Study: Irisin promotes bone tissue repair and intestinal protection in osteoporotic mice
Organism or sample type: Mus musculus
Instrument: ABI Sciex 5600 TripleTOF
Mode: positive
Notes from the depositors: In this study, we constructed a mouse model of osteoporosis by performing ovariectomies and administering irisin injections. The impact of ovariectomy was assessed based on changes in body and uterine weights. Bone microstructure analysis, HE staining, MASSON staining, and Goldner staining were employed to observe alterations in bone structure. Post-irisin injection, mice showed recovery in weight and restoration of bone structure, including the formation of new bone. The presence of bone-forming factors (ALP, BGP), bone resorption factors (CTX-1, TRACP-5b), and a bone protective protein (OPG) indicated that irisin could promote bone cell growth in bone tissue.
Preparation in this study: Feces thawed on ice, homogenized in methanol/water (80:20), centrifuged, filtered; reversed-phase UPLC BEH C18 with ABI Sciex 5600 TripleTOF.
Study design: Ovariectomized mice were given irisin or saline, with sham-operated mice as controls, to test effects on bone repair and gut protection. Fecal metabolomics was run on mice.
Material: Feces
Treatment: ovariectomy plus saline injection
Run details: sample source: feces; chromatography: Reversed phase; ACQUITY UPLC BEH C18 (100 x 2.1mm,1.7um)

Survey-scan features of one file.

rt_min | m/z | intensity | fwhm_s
4.49 | 81.0703 | 8.6e6 | 41
4.49 | 149.1323 | 7.8e6 | 9
4.49 | 639.4458 | 6.9e6 | 4
4.49 | 345.2782 | 6.7e6 | 5
4.49 | 105.0700 | 6.5e6 | 12
4.49 | 95.0857 | 6.1e6 | 10
4.49 | 145.1009 | 5.7e6 | 10
4.49 | 133.1010 | 4.9e6 | 13
4.49 | 131.0853 | 4.7e6 | 9
4.49 | 107.0855 | 4.1e6 | 14
4.49 | 409.2945 | 4.0e6 | 5
4.49 | 135.1166 | 3.6e6 | 14
4.49 | 93.0701 | 3.2e6 | 10
4.49 | 175.1479 | 3.0e6 | 8
4.49 | 327.2677 | 2.8e6 | 5
4.49 | 431.2763 | 2.3e6 | 4
4.49 | 193.1221 | 2.3e6 | 33
4.49 | 209.1534 | 2.2e6 | 36
4.49 | 143.0853 | 2.2e6 | 10
4.49 | 90.9535 | 2.0e6 | 4
4.49 | 325.2519 | 1.9e6 | 4
4.49 | 255.2105 | 1.9e6 | 13
4.49 | 245.1533 | 1.7e6 | 12
4.49 | 836.5534 | 1.6e6 | 5
4.49 | 83.0497 | 1.3e6 | 8
4.49 | 289.2157 | 1.2e6 | 14
4.49 | 632.4115 | 1.2e6 | 17
4.49 | 217.1586 | 1.1e6 | 51
4.49 | 175.1115 | 1.1e6 | 40
4.49 | 215.1793 | 1.1e6 | 10
4.49 | 257.1894 | 1.0e6 | 4
4.49 | 408.3100 | 1.0e6 | 7
4.51 | 366.1593 | 7.6e6 | 4
4.51 | 469.2941 | 3.0e6 | 15
4.51 | 223.1690 | 2.1e6 | 10
4.51 | 191.1428 | 1.5e6 | 42
4.51 | 227.1790 | 1.2e6 | 9
4.51 | 315.2281 | 1.2e6 | 7
4.52 | 346.2219 | 8.0e6 | 7
4.52 | 429.2995 | 4.9e6 | 10
4.52 | 264.2317 | 4.5e6 | 4
4.52 | 387.2733 | 4.1e6 | 5
4.52 | 451.3162 | 3.8e6 | 6
4.52 | 443.3148 | 2.3e6 | 13
4.52 | 447.3100 | 1.8e6 | 48
4.52 | 123.0804 | 1.5e6 | 69
4.52 | 371.1064 | 1.5e6 | 4
4.52 | 455.3505 | 1.1e6 | 59
4.52 | 396.2738 | 1.0e6 | 7
4.53 | 385.3420 | 1.0e7 | 5
4.53 | 259.0962 | 4.5e6 | 4
4.53 | 503.3362 | 4.1e6 | 6
4.53 | 305.1742 | 3.7e6 | 6
4.53 | 485.3252 | 3.3e6 | 5
4.53 | 235.2053 | 2.5e6 | 5
4.53 | 343.2263 | 2.0e6 | 5
4.53 | 467.3139 | 1.9e6 | 12
4.53 | 255.0760 | 1.6e6 | 3
4.53 | 427.2666 | 1.0e6 | 9
4.54 | 271.2265 | 7.9e6 | 5
4.54 | 789.5497 | 7.1e6 | 5
4.54 | 328.2116 | 5.3e6 | 7
4.54 | 289.2369 | 2.3e6 | 5
4.54 | 398.2894 | 2.3e6 | 3
4.54 | 471.3459 | 2.1e6 | 10
4.54 | 363.3006 | 1.5e6 | 9
4.55 | 210.1123 | 4.4e6 | 5
4.55 | 417.3361 | 2.8e6 | 9
4.55 | 459.3103 | 2.6e6 | 7
4.55 | 182.1174 | 2.6e6 | 6
4.55 | 461.2991 | 2.3e6 | 5
4.55 | 422.2893 | 1.9e6 | 13
4.55 | 111.0806 | 1.8e6 | 50
4.55 | 875.6222 | 1.5e6 | 4
4.55 | 368.2041 | 1.3e6 | 8
4.55 | 489.3572 | 1.3e6 | 7
4.55 | 491.2991 | 1.0e6 | 10
4.56 | 213.1483 | 5.9e6 | 13
4.56 | 326.2321 | 4.1e6 | 6
4.56 | 505.3155 | 3.9e6 | 7
4.56 | 433.3311 | 1.2e6 | 19
4.56 | 445.2937 | 1.1e6 | 29
4.56 | 381.2270 | 1.0e6 | 5
4.57 | 457.3308 | 7.7e6 | 9
4.57 | 254.1384 | 5.5e6 | 5
4.57 | 231.1588 | 5.0e6 | 9
4.57 | 199.0962 | 4.2e6 | 8
4.57 | 415.3206 | 3.1e6 | 18
4.57 | 449.2748 | 2.8e6 | 13
4.57 | 443.2886 | 2.0e6 | 5
4.57 | 448.7808 | 1.9e6 | 22
4.57 | 326.1593 | 1.8e6 | 7
4.57 | 303.1700 | 1.6e6 | 9
4.57 | 350.2687 | 1.6e6 | 9
4.57 | 403.2950 | 1.3e6 | 4
4.57 | 520.4108 | 1.3e6 | 3
4.57 | 378.3212 | 1.1e6 | 6
4.58 | 411.3251 | 7.4e6 | 4
4.58 | 471.3097 | 6.7e6 | 9
4.58 | 399.3255 | 3.4e6 | 14
